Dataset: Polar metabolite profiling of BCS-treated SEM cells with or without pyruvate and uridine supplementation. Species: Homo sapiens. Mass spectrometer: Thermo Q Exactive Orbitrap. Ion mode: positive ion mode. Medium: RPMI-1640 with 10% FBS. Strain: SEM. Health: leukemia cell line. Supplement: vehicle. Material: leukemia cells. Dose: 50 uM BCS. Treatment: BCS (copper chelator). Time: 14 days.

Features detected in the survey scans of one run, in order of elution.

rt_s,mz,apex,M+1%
608,193.158,4.3e4,-
608,293.174,4.3e4,-
608,123.116,4.1e4,-
608,171.101,4.0e4,-
608,164.128,3.9e4,-
609,320.059,5.0e5,15
609,205.081,4.6e5,-
609,120.065,4.1e5,-
609,276.118,2.0e5,-
609,431.070,1.6e5,-
609,338.340,1.1e5,-
609,275.134,1.0e5,-
609,235.056,9.2e4,-
609,308.062,9.0e4,-
609,465.990,7.5e4,-
609,123.080,7.5e4,-
609,128.034,7.3e4,-
609,436.064,7.3e4,-
609,609.114,6.3e4,-
609,352.319,5.7e4,-
609,277.199,5.1e4,-
609,146.044,4.7e4,-
609,115.050,4.7e4,-
609,647.453,4.7e4,-
609,129.018,4.7e4,-
609,464.370,4.7e4,-
609,186.148,4.3e4,-
609,261.241,4.0e4,-
611,320.107,2.2e5,-
611,325.041,1.2e5,-
611,491.030,9.8e4,-
611,315.057,8.6e4,-
611,256.029,8.4e4,-
611,323.106,8.4e4,-
611,97.028,7.2e4,-
611,273.118,5.6e4,-
611,133.085,5.4e4,-
611,257.041,5.4e4,-
611,451.047,5.4e4,-
611,240.142,4.9e4,-
